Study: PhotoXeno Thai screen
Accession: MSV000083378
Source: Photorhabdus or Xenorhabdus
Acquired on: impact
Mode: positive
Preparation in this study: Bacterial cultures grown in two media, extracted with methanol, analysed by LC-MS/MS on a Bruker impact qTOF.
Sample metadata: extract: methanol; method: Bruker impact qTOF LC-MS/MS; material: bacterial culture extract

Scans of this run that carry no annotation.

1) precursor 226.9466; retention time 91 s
M/Z: 108.9875; 110.0563; 123.0148; 126.0547; 132.0947; 134.0816; 135.0930; 138.0602; 139.0574; 141.0626; 152.1183; 158.9655; 160.0908; 161.1066; 165.0490; 167.1184; 173.1292; 179.1135; 181.1080; 182.0969; 185.1107; 212.1164
Rel. Int.: 442; 92; 109; 172; 184; 138; 92; 144; 195; 149; 132; 999; 149; 126; 132; 98; 98; 103; 115; 126; 310; 161

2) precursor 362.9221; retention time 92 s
M/Z: 102.1262; 122.0700; 127.0880; 153.1002; 158.9643; 159.9666; 175.0346; 176.0381; 198.0957; 199.0970; 207.0054; 225.1072; 226.9512; 298.1158
Rel. Int.: 223; 60; 44; 61; 999; 54; 367; 50; 103; 41; 176; 87; 340; 87

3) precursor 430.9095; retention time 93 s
M/Z: 158.9642; 175.0338; 176.0377; 207.0063; 207.1116; 217.1193; 226.9520; 298.1181
Rel. Int.: 131; 999; 66; 177; 50; 81; 58; 56

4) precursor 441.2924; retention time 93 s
M/Z: 128.0687; 130.0491; 169.1326; 175.0337; 176.0368; 182.0778; 213.0863; 230.1139; 231.1092; 232.1166; 244.1292; 315.1557; 441.2972
Rel. Int.: 44; 42; 46; 999; 85; 44; 61; 269; 538; 56; 56; 75; 595

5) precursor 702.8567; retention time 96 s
M/Z: 175.0341; 176.0370; 207.0061; 298.1161; 327.0789; 328.0811; 441.2979; 479.1235; 511.0952; 559.2102; 569.2996
Rel. Int.: 999; 72; 80; 46; 158; 44; 56; 271; 51; 53; 45

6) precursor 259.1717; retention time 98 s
M/Z: 98.0589; 107.0481; 108.0513; 112.0858; 113.0696; 115.0858; 119.0482; 120.0805; 128.0700; 130.0854; 136.0749; 137.0779; 154.0728; 155.0810; 170.0934; 172.1079; 173.1055; 187.1199; 199.1436; 200.1283; 242.1500; 257.1605
Rel. Int.: 289; 999; 56; 360; 99; 103; 87; 69; 97; 287; 497; 56; 150; 141; 60; 423; 74; 101; 55; 275; 84; 135

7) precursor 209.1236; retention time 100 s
M/Z: 96.0794; 98.0592; 108.0799; 110.0587; 118.0650; 120.0799; 122.0606; 134.0958; 135.0905; 136.0748; 136.1112; 138.0911; 152.1062; 163.0871; 164.0704; 164.1065; 166.0858; 174.0915; 180.1018; 191.1179; 192.1015; 193.1043
Rel. Int.: 117; 158; 192; 97; 101; 143; 98; 93; 164; 326; 111; 231; 145; 150; 992; 260; 203; 107; 131; 199; 999; 100

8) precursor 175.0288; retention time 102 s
M/Z: 96.0437; 110.0593; 117.0565; 149.1068; 150.0916; 150.1038; 151.0857; 151.1232
Rel. Int.: 42; 999; 41; 145; 80; 67; 46; 111

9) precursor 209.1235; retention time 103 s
M/Z: 96.0791; 98.0588; 106.0640; 108.0798; 120.0799; 121.0866; 122.0590; 135.0911; 136.0739; 136.1113; 138.0911; 146.0955; 147.0909; 148.0983; 149.1066; 163.0873; 164.0706; 164.1075; 166.0856; 180.1008; 191.1176; 192.1018
Rel. Int.: 175; 200; 152; 273; 335; 161; 167; 262; 232; 216; 228; 193; 160; 169; 164; 203; 962; 259; 336; 149; 431; 999

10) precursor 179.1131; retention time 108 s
M/Z: 96.0800; 106.0640; 110.0592; 111.0629; 121.0758; 122.0954; 123.0913; 133.0760; 135.0916; 136.0997; 149.1064; 150.1021; 151.1220; 153.1380; 154.1412; 177.1385
Rel. Int.: 60; 41; 999; 51; 102; 83; 51; 60; 114; 53; 340; 99; 68; 438; 48; 288

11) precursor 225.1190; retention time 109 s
M/Z: 96.0797; 97.0747; 98.0829; 106.0641; 108.0445; 110.0582; 110.0712; 120.0794; 121.0756; 122.0586; 125.0701; 136.0743; 154.0853; 161.1084; 162.1142; 163.1228; 177.1022; 182.0814; 193.0792; 205.0977; 206.1015; 209.1296
Rel. Int.: 117; 277; 111; 142; 120; 252; 119; 201; 199; 120; 166; 619; 314; 152; 133; 206; 745; 219; 193; 999; 141; 120

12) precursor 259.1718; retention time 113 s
M/Z: 95.0594; 96.0432; 97.0746; 98.0590; 107.0481; 108.0516; 112.0860; 113.0696; 115.0859; 119.0483; 120.0799; 130.0857; 136.0752; 140.1065; 154.0732; 155.0806; 172.1080; 173.1109; 199.1444; 200.1280; 201.1320; 242.1503
Rel. Int.: 80; 53; 58; 294; 999; 76; 270; 165; 152; 99; 58; 448; 606; 74; 190; 234; 779; 63; 74; 518; 55; 194

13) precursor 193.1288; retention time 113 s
M/Z: 103.0532; 105.0688; 106.0642; 108.0796; 118.0640; 120.0798; 121.0835; 122.0590; 122.0835; 132.0800; 133.0753; 134.0835; 136.1113; 148.0748; 148.1115; 150.0905; 161.1072; 162.1149; 163.1199; 164.1070; 165.1096; 176.1069
Rel. Int.: 371; 82; 95; 164; 66; 671; 70; 149; 59; 75; 140; 276; 196; 90; 113; 554; 244; 640; 71; 999; 113; 197

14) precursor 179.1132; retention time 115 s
M/Z: 110.0592; 111.0624; 121.0756; 122.0955; 130.0643; 149.1069; 150.0990; 151.1229; 153.1382; 161.1074
Rel. Int.: 999; 60; 53; 62; 61; 185; 48; 57; 116; 47

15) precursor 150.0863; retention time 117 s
M/Z: 95.0580; 103.0528; 104.0500; 105.0437; 106.0644; 107.0575; 108.0794; 109.0505; 109.0751; 110.0821; 116.0479; 117.0562; 120.0782; 121.0517; 121.0746; 122.0594; 122.0844; 122.0963; 123.0893; 134.0590; 135.0908; 143.0584
Rel. Int.: 60; 341; 99; 110; 147; 136; 151; 187; 58; 83; 63; 156; 178; 151; 77; 999; 102; 144; 103; 171; 104; 62

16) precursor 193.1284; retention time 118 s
M/Z: 103.0532; 105.0688; 106.0643; 108.0797; 120.0799; 122.0593; 132.0803; 134.0593; 134.0956; 136.0749; 136.1115; 148.0750; 148.1116; 150.0906; 151.0940; 164.1069; 165.1100; 176.1067
Rel. Int.: 127; 58; 66; 94; 246; 124; 53; 53; 64; 54; 174; 76; 91; 546; 49; 999; 112; 197

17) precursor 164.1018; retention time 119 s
M/Z: 103.0539; 105.0446; 106.0639; 107.0720; 108.0793; 110.0589; 117.0578; 118.0647; 119.0838; 120.0798; 121.0878; 122.0598; 122.0956; 130.0644; 134.0965; 135.0999; 136.0750; 136.1120; 137.1149; 146.0962; 148.0750; 150.0903
Rel. Int.: 86; 77; 280; 97; 999; 102; 82; 200; 103; 644; 287; 194; 79; 85; 977; 91; 240; 998; 96; 96; 78; 132

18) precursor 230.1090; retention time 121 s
M/Z: 97.0746; 106.0643; 108.0428; 110.0711; 115.0543; 116.0694; 122.0602; 125.0703; 128.0614; 129.0690; 130.0643; 136.0756; 154.0856; 156.0791; 158.0959; 168.0800; 169.0880; 181.1336; 182.0817; 184.1118; 186.0913; 212.0359
Rel. Int.: 397; 286; 278; 427; 324; 821; 271; 428; 269; 286; 271; 999; 709; 296; 383; 423; 467; 600; 609; 938; 371; 293

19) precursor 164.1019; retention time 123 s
M/Z: 95.0685; 103.0529; 105.0436; 106.0640; 107.0605; 107.0724; 108.0795; 109.0829; 117.0560; 118.0644; 120.0800; 121.0869; 122.0592; 122.0948; 134.0592; 134.0958; 136.0754; 136.1112; 137.1159; 146.0952; 149.0824; 150.0906
Rel. Int.: 77; 91; 69; 298; 65; 125; 908; 61; 95; 127; 528; 177; 212; 107; 77; 999; 302; 946; 70; 79; 64; 214

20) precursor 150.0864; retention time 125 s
M/Z: 103.0526; 104.0493; 105.0443; 105.0681; 106.0632; 107.0712; 109.0507; 110.0594; 116.0480; 117.0572; 118.0637; 120.0797; 121.0750; 122.0592; 122.0938; 123.0624; 123.0903; 130.0621; 132.0775; 133.0885; 134.0588; 135.0686
Rel. Int.: 425; 142; 193; 193; 313; 177; 179; 153; 165; 281; 144; 323; 207; 999; 246; 234; 148; 175; 140; 144; 303; 179

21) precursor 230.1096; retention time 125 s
M/Z: 97.0759; 103.0532; 108.0432; 110.0699; 115.0535; 116.0697; 120.0789; 122.0592; 125.0704; 136.0751; 143.0722; 144.0802; 154.0861; 158.0593; 158.0959; 168.0807; 169.0877; 181.1331; 182.0827; 184.1121; 187.1238; 212.0377
Rel. Int.: 314; 301; 326; 249; 244; 317; 350; 279; 493; 999; 293; 215; 758; 291; 294; 233; 288; 456; 399; 812; 305; 399

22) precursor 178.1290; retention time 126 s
M/Z: 105.0689; 106.0644; 108.0795; 110.0590; 118.0645; 120.0794; 121.0750; 122.0953; 123.0667; 130.0639; 132.0801; 133.0764; 134.0956; 135.0913; 136.1117; 138.0904; 148.0994; 149.1068; 150.1063; 153.1377; 161.1077; 164.1071
Rel. Int.: 55; 112; 87; 91; 75; 110; 322; 85; 65; 79; 66; 83; 82; 91; 97; 80; 141; 999; 88; 62; 245; 58

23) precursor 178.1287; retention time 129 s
M/Z: 106.0639; 108.0795; 109.0751; 110.0592; 120.0797; 121.0751; 122.0946; 132.0798; 133.0759; 134.0957; 135.0907; 136.1113; 138.0905; 148.0992; 149.1067; 150.1056; 161.1073; 164.1062
Rel. Int.: 76; 44; 68; 49; 90; 292; 61; 79; 72; 78; 71; 45; 81; 74; 999; 93; 177; 54

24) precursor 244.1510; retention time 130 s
M/Z: 96.0797; 98.0948; 103.0533; 104.0491; 110.0699; 118.0645; 119.0710; 120.0799; 129.0685; 156.0807; 157.0758; 184.1118; 185.1072; 186.1104; 199.1237; 201.1382; 227.1287; 229.0967
Rel. Int.: 232; 45; 61; 42; 45; 305; 45; 42; 42; 51; 160; 51; 999; 110; 64; 148; 73; 98

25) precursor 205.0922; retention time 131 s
M/Z: 103.0532; 104.0476; 106.0639; 110.0594; 117.0565; 118.0638; 120.0795; 121.0756; 132.0796; 138.0542; 149.0706; 149.1062; 159.0892; 164.1064; 176.0577; 177.0637; 177.1021; 178.1039; 187.0865; 188.0932; 190.0732; 203.0807
Rel. Int.: 170; 90; 83; 102; 76; 115; 498; 413; 167; 92; 225; 125; 83; 87; 96; 76; 999; 141; 82; 70; 134; 69

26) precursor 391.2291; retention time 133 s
M/Z: 110.0697; 120.0797; 129.1016; 130.0851; 147.1123; 149.0222; 150.0909; 164.1073; 165.1099; 169.1335; 193.1335; 194.1361; 197.1283; 198.1316; 217.1328; 226.1555; 244.1652; 245.1687; 391.2343
Rel. Int.: 42; 262; 131; 108; 205; 42; 126; 353; 46; 80; 414; 69; 999; 87; 46; 51; 330; 43; 107

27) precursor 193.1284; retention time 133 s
M/Z: 98.0588; 100.0748; 103.0534; 105.0688; 106.0640; 108.0794; 120.0799; 122.0590; 124.1112; 134.0596; 134.0953; 136.0748; 136.1116; 148.0753; 148.1112; 150.0908; 151.0940; 154.0728; 164.1069; 165.1104; 169.1334; 176.1070
Rel. Int.: 184; 82; 124; 63; 62; 106; 280; 130; 132; 67; 79; 55; 191; 85; 102; 555; 67; 257; 999; 112; 79; 192

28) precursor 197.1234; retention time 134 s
M/Z: 98.0588; 100.0747; 103.0532; 105.0691; 106.0642; 108.0796; 118.0643; 120.0800; 122.0595; 124.1114; 136.1115; 141.1384; 148.1115; 150.0909; 151.0939; 153.0659; 154.0732; 155.0771; 164.1069; 165.1103; 169.1334; 176.1064
Rel. Int.: 751; 333; 313; 76; 103; 119; 80; 566; 113; 540; 200; 175; 113; 495; 122; 127; 840; 84; 999; 222; 328; 181

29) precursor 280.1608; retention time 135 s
M/Z: 96.0430; 108.0796; 110.0706; 112.0745; 114.0541; 120.0798; 124.0749; 128.0795; 129.1010; 133.0317; 136.0751; 137.0340; 162.0915; 164.0708; 177.1030; 191.0852; 191.1546; 192.0924; 202.0776; 203.0842; 220.0882; 263.1395
Rel. Int.: 233; 261; 195; 287; 999; 411; 225; 156; 167; 284; 820; 328; 213; 664; 166; 517; 551; 811; 176; 313; 829; 316

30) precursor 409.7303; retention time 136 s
M/Z: 110.0710; 116.0693; 129.1015; 147.0749; 156.0753; 164.1072; 171.1499; 173.1284; 174.0538; 178.1337; 193.1331; 197.1279; 199.1436; 211.1441; 213.1232; 214.1267; 215.1158; 244.1307; 272.1273; 337.0939; 409.7349
Rel. Int.: 95; 104; 186; 49; 77; 62; 63; 40; 51; 42; 106; 63; 51; 71; 999; 132; 55; 63; 64; 156; 110

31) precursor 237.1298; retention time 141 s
M/Z: 107.0591; 108.0793; 110.0703; 118.0640; 120.0802; 121.0765; 122.0602; 122.0956; 124.1112; 135.0909; 149.1068; 150.0545; 150.0909; 151.0928; 164.1178; 166.1333; 167.1177; 177.1022; 178.0865; 179.0888; 192.1133; 209.1393
Rel. Int.: 119; 218; 140; 159; 246; 93; 102; 510; 71; 134; 478; 103; 999; 96; 82; 67; 545; 937; 599; 91; 465; 107

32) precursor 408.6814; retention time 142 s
M/Z: 110.0705; 116.0694; 129.1017; 148.0600; 156.0756; 171.1495; 179.0927; 193.1333; 197.1276; 199.1439; 213.1235; 214.1268; 253.1301; 261.1239; 262.1304; 272.1288; 290.1252; 321.1621; 321.6622; 324.2026; 335.1593; 408.6871
Rel. Int.: 220; 89; 86; 68; 150; 75; 47; 65; 72; 53; 999; 131; 73; 53; 59; 410; 68; 210; 61; 52; 59; 313

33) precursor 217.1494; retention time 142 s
M/Z: 96.0789; 103.0525; 106.0637; 110.0601; 110.0698; 118.0644; 120.0800; 124.0745; 130.0645; 132.1015; 134.0952; 135.0900; 138.1263; 141.0693; 149.1062; 151.1230; 161.1080; 170.0934; 173.1086; 175.1230; 191.0851; 201.1030
Rel. Int.: 598; 274; 200; 289; 212; 198; 355; 999; 823; 634; 234; 205; 488; 226; 332; 477; 207; 269; 200; 419; 612; 198

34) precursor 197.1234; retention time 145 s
M/Z: 98.0590; 100.0746; 103.0532; 108.0801; 118.0636; 120.0797; 122.0589; 124.1113; 134.0948; 136.1112; 137.0718; 141.1381; 148.1111; 150.0908; 151.0947; 153.0655; 154.0730; 155.0774; 164.1073; 165.1099; 169.1336; 176.1062
Rel. Int.: 744; 370; 247; 115; 88; 415; 103; 584; 92; 152; 69; 189; 78; 375; 111; 183; 999; 98; 761; 214; 397; 157

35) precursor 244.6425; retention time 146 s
M/Z: 96.0798; 98.0951; 103.0536; 115.0862; 116.0699; 118.0645; 119.0705; 120.0799; 128.0702; 129.1016; 130.0647; 130.0856; 147.1120; 156.0801; 158.0964; 172.1116; 181.1335; 184.1122; 199.1229; 201.1386; 202.1414; 217.1341
Rel. Int.: 302; 113; 73; 49; 46; 286; 78; 626; 63; 215; 60; 183; 238; 83; 46; 54; 63; 145; 212; 999; 119; 152

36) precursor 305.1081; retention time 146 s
M/Z: 98.0592; 105.0688; 110.0703; 120.0794; 129.1015; 130.0644; 140.0702; 170.0603; 172.0759; 173.0793; 196.0755; 198.0555; 200.0709; 200.1071; 201.1090; 217.1342; 224.0697; 226.0499; 226.0858; 245.1281; 252.0663; 270.0764
Rel. Int.: 180; 102; 139; 198; 162; 92; 125; 146; 999; 105; 119; 177; 100; 739; 117; 247; 94; 160; 288; 193; 273; 220

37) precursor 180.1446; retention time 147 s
M/Z: 95.0591; 103.0540; 106.0640; 108.0791; 109.0752; 110.0588; 120.0800; 121.0749; 121.0866; 122.0944; 123.0911; 134.0954; 136.0751; 136.1110; 138.0907; 149.1068; 150.0898; 151.0861; 151.1226; 153.1374; 164.1064; 176.1186
Rel. Int.: 185; 117; 233; 159; 146; 999; 183; 138; 152; 151; 242; 326; 292; 228; 180; 244; 161; 397; 475; 227; 166; 114

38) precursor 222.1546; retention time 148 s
M/Z: 95.0595; 96.0794; 103.0536; 106.0642; 108.0430; 108.0555; 117.0567; 120.0793; 123.0551; 123.0924; 132.0793; 133.0763; 134.0971; 136.0751; 147.0919; 149.0822; 149.1054; 151.0863; 177.1015; 180.0642; 191.0854; 196.0785
Rel. Int.: 127; 137; 114; 204; 74; 75; 84; 163; 75; 86; 80; 120; 102; 999; 103; 134; 89; 131; 462; 131; 152; 151

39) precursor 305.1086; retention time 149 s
M/Z: 145.0647; 169.0652; 170.0605; 172.0757; 173.0792; 183.0697; 196.0759; 198.0547; 198.0909; 200.0706; 200.1068; 201.1099; 216.0664; 217.1334; 224.0707; 226.0502; 226.0862; 227.0904; 252.0656; 253.0683; 269.0924; 270.0763
Rel. Int.: 84; 71; 112; 999; 130; 84; 133; 167; 103; 119; 766; 104; 63; 202; 103; 129; 333; 54; 365; 67; 92; 207

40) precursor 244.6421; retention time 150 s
M/Z: 96.0795; 98.0592; 103.0535; 110.0698; 115.0872; 116.0708; 118.0640; 120.0801; 121.0841; 128.0703; 129.1012; 130.0509; 130.0657; 130.0856; 147.1124; 156.0802; 184.1116; 199.1224; 201.1387; 202.1411; 217.1335; 226.1544
Rel. Int.: 63; 67; 98; 67; 55; 48; 102; 999; 68; 156; 303; 54; 95; 309; 489; 149; 71; 73; 306; 68; 269; 106

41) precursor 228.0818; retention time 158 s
M/Z: 104.0485; 108.0430; 108.0793; 110.0592; 116.0485; 117.0563; 118.0639; 122.0588; 125.0701; 128.0695; 136.0750; 137.0783; 150.0787; 154.0856; 170.0838; 177.1017; 181.0970; 182.0810; 184.1124; 213.1025; 214.1058; 225.1057
Rel. Int.: 118; 155; 104; 152; 64; 72; 55; 75; 294; 79; 999; 93; 57; 496; 164; 147; 112; 417; 113; 599; 65; 103

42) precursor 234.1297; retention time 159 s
M/Z: 104.0483; 110.0698; 116.0485; 117.0561; 118.0637; 120.0796; 130.0649; 144.0426; 147.0919; 149.1066; 169.0788; 170.0843; 175.0864; 177.1022; 184.1113; 191.1527; 213.1018; 214.1052; 217.1084; 230.1171; 231.1130; 232.0789
Rel. Int.: 170; 54; 111; 106; 67; 51; 65; 44; 155; 50; 46; 209; 170; 84; 64; 74; 999; 184; 75; 102; 220; 58

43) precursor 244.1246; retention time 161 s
M/Z: 96.0790; 98.0586; 103.0537; 105.0327; 115.0540; 117.0545; 118.0639; 120.0800; 128.0689; 129.0687; 130.0642; 130.0842; 131.0710; 132.0798; 144.0794; 146.0596; 154.0726; 156.0797; 172.1110; 181.1310; 201.1380; 224.0829
Rel. Int.: 133; 156; 573; 323; 153; 156; 285; 999; 343; 268; 520; 179; 143; 499; 184; 224; 153; 380; 366; 142; 330; 140

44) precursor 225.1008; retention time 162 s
M/Z: 108.0432; 108.0796; 110.0589; 118.0639; 122.0600; 125.0703; 136.0750; 137.0778; 150.0783; 153.1017; 154.0856; 177.1022; 178.1093; 180.0654; 181.0974; 182.0811; 211.0865
Rel. Int.: 82; 79; 188; 51; 78; 322; 999; 96; 120; 42; 401; 259; 87; 68; 143; 299; 46

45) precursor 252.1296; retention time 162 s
M/Z: 97.0385; 105.0689; 109.0392; 110.0692; 118.0628; 120.0794; 128.0701; 129.1006; 132.0801; 136.0733; 138.0906; 144.1016; 145.1046; 164.0700; 166.0779; 181.0998; 192.1126; 193.0890; 193.1137; 208.1118; 220.1091; 249.1227
Rel. Int.: 78; 86; 262; 125; 89; 309; 217; 103; 120; 81; 98; 993; 101; 113; 92; 78; 999; 153; 122; 203; 125; 114

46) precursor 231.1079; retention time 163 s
M/Z: 104.0488; 108.0438; 116.0486; 117.0569; 118.0638; 122.0592; 125.0704; 126.0733; 136.0751; 137.0790; 153.1018; 154.0858; 168.0799; 169.0865; 170.0842; 181.0972; 182.0816; 184.1123; 211.0870; 213.1022; 214.1055; 229.0973
Rel. Int.: 147; 105; 91; 121; 74; 105; 999; 79; 531; 87; 173; 497; 74; 79; 208; 393; 376; 229; 103; 776; 152; 99

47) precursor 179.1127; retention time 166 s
M/Z: 95.0606; 96.0795; 103.0528; 106.0647; 108.0799; 110.0591; 111.0626; 118.0640; 120.0801; 122.0957; 123.0910; 124.0756; 134.0591; 134.0961; 136.0749; 138.0906; 150.0912; 151.0860; 151.1224; 152.1255; 153.1379; 162.0912
Rel. Int.: 49; 86; 80; 144; 69; 999; 80; 50; 132; 54; 212; 55; 53; 246; 325; 57; 139; 424; 602; 72; 58; 56

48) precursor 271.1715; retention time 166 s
M/Z: 98.0588; 98.0702; 99.0910; 100.0748; 101.0580; 108.0541; 110.0703; 112.0857; 120.0802; 128.0696; 130.0649; 150.0909; 155.0918; 164.1069; 165.1109; 170.0925; 172.1075; 176.1069; 187.1188; 188.1204; 193.1333; 197.1285
Rel. Int.: 93; 83; 235; 99; 93; 70; 205; 452; 208; 237; 210; 413; 81; 999; 121; 193; 113; 139; 644; 90; 414; 370

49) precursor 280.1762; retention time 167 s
M/Z: 110.0704; 115.0541; 120.0803; 135.0912; 136.0979; 161.0947; 163.1227; 164.1074; 188.1180; 189.1255; 190.1295; 191.0853; 192.0929; 193.0975; 202.0776; 203.0847; 204.0925; 205.0997; 220.0883; 221.0914; 223.1237; 252.1490
Rel. Int.: 270; 107; 234; 815; 149; 185; 161; 156; 214; 894; 112; 532; 999; 131; 168; 382; 146; 118; 926; 222; 109; 208

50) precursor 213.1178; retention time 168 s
M/Z: 96.0795; 98.0581; 100.0744; 103.0537; 106.0649; 115.0547; 117.0567; 118.0647; 120.0807; 124.0742; 138.1273; 143.0729; 144.0804; 145.0832; 154.0727; 155.0602; 169.0763; 170.0821; 173.0696; 174.0794; 199.1239; 211.1447
Rel. Int.: 128; 91; 55; 59; 50; 69; 93; 124; 89; 128; 67; 138; 999; 51; 83; 76; 61; 134; 123; 77; 84; 106

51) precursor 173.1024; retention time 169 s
M/Z: 95.0592; 96.0645; 98.0942; 103.0545; 104.0481; 114.0533; 115.0524; 116.0604; 117.0672; 118.0638; 124.0761; 128.0486; 128.0611; 129.0696; 132.0434; 133.0853; 144.0798; 145.0755
Rel. Int.: 999; 57; 42; 52; 130; 63; 46; 40; 44; 117; 45; 145; 51; 48; 111; 40; 43; 51

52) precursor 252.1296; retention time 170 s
M/Z: 96.0437; 110.0686; 115.0528; 117.0558; 120.0802; 130.0647; 134.0581; 138.0900; 144.1002; 152.1069; 162.0915; 164.0711; 177.1050; 180.0798; 181.0776; 191.0831; 192.1115; 193.0893; 198.1127; 208.1106; 210.0766; 249.1246
Rel. Int.: 501; 237; 198; 174; 342; 273; 170; 999; 167; 324; 287; 213; 177; 244; 185; 203; 211; 457; 627; 549; 252; 265

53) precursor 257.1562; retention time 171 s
M/Z: 96.0436; 110.0689; 120.0802; 126.0655; 133.0093; 138.0909; 139.0944; 143.0738; 144.0760; 152.1077; 156.0795; 170.0960; 171.0914; 193.0886; 197.1391; 198.1123; 199.1213; 208.1125; 211.1543; 242.0626; 245.1653; 254.1183
Rel. Int.: 175; 100; 169; 182; 125; 999; 91; 97; 191; 122; 105; 376; 218; 103; 164; 704; 184; 100; 121; 109; 139; 130

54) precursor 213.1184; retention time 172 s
M/Z: 96.0802; 98.0596; 103.0530; 107.0477; 114.0915; 117.0560; 118.0643; 124.0745; 130.0642; 134.0583; 138.1267; 143.0725; 144.0801; 145.0826; 154.0734; 155.0599; 165.1383; 167.1553; 173.0711; 174.0779; 197.1080; 199.1219
Rel. Int.: 82; 77; 112; 50; 57; 86; 114; 150; 123; 58; 70; 146; 999; 65; 52; 53; 77; 61; 119; 108; 126; 62

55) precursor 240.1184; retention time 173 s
M/Z: 95.0845; 105.0686; 106.0642; 108.0799; 120.0803; 122.0590; 122.0963; 123.0790; 124.0750; 136.0750; 140.0701; 148.1112; 150.1267; 151.0624; 152.0700; 153.0765; 154.0857; 168.1014; 178.1222; 180.0651; 194.1177; 196.1334
Rel. Int.: 248; 138; 314; 552; 305; 179; 140; 185; 215; 388; 197; 259; 121; 187; 999; 186; 172; 506; 195; 209; 682; 118

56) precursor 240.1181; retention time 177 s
M/Z: 95.0842; 96.0802; 106.0641; 108.0798; 120.0802; 122.0593; 122.0957; 123.0795; 124.0747; 130.0645; 136.0752; 138.0551; 140.0696; 148.1118; 152.0703; 153.0765; 154.0857; 168.1016; 178.1223; 180.0659; 194.1172; 196.1328
Rel. Int.: 284; 114; 173; 435; 203; 133; 139; 142; 184; 121; 229; 116; 178; 228; 999; 186; 173; 536; 127; 177; 805; 143

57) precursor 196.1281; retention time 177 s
M/Z: 105.0688; 106.0646; 108.0799; 118.0645; 120.0798; 122.0595; 132.0797; 134.0594; 134.0954; 136.0751; 136.1116; 148.0751; 148.1117; 149.1064; 150.0907; 150.1140; 164.1071; 165.1086; 176.1070; 178.1100; 193.1335; 194.1364
Rel. Int.: 76; 68; 179; 79; 165; 145; 60; 78; 80; 78; 196; 80; 104; 197; 559; 185; 999; 119; 160; 94; 320; 57

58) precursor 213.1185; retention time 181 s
M/Z: 96.0795; 98.0590; 103.0534; 106.0647; 115.0538; 117.0559; 117.0674; 118.0649; 119.0483; 124.0748; 128.0500; 129.0691; 130.0647; 136.0741; 143.0717; 144.0805; 145.0843; 154.0716; 157.0762; 167.1535; 197.1071; 198.1101
Rel. Int.: 81; 64; 64; 54; 86; 69; 58; 131; 48; 230; 68; 56; 113; 81; 79; 999; 95; 53; 62; 51; 343; 65

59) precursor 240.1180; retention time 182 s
M/Z: 95.0840; 96.0804; 106.0639; 108.0797; 114.0900; 120.0797; 122.0589; 122.0954; 123.0792; 124.0748; 136.0753; 140.0705; 148.1120; 152.0698; 153.0752; 154.0860; 168.1017; 178.1222; 180.0656; 194.1176; 195.1212; 196.1330
Rel. Int.: 273; 106; 181; 476; 116; 204; 156; 127; 159; 135; 321; 147; 231; 999; 170; 172; 588; 109; 159; 853; 122; 108

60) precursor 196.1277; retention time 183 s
M/Z: 105.0686; 106.0639; 108.0796; 118.0643; 120.0803; 121.0868; 122.0593; 122.0953; 132.0803; 134.0594; 134.0954; 136.0747; 136.1117; 148.0754; 148.1116; 150.0908; 151.0940; 154.0746; 164.1071; 165.1097; 176.1070; 193.1333
Rel. Int.: 82; 120; 222; 45; 151; 48; 124; 53; 67; 51; 59; 80; 168; 70; 124; 572; 63; 45; 999; 132; 184; 67

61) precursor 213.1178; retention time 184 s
M/Z: 96.0797; 98.0582; 103.0525; 108.0797; 114.0898; 116.0494; 117.0558; 118.0641; 119.0480; 122.0607; 124.0741; 130.0654; 144.0800; 154.0718; 157.0752; 174.0768; 193.1317; 195.0908; 197.1079; 198.1135; 199.0862; 211.1441
Rel. Int.: 216; 129; 265; 92; 88; 150; 96; 258; 90; 94; 309; 213; 568; 192; 615; 126; 160; 99; 999; 104; 106; 137

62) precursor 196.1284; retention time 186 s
M/Z: 103.0526; 105.0688; 106.0639; 108.0800; 117.0562; 118.0644; 120.0801; 122.0592; 122.0949; 132.0804; 134.0591; 134.0955; 136.0750; 136.1115; 148.0754; 148.1114; 150.0908; 151.0936; 164.1069; 165.1102; 167.1548; 176.1069
Rel. Int.: 54; 81; 86; 198; 47; 60; 142; 163; 50; 86; 75; 100; 80; 220; 92; 113; 634; 79; 999; 146; 75; 210

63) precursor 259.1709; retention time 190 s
M/Z: 98.0598; 106.0643; 115.0536; 128.0801; 134.0593; 138.0903; 143.0720; 144.0790; 146.0909; 154.1223; 156.0800; 170.0964; 171.0917; 172.0751; 172.1107; 198.1121; 199.1226; 200.1282; 241.0967; 242.1292; 243.1133; 257.1596
Rel. Int.: 212; 252; 205; 326; 174; 845; 161; 217; 204; 999; 166; 970; 469; 137; 236; 382; 490; 595; 158; 235; 267; 377
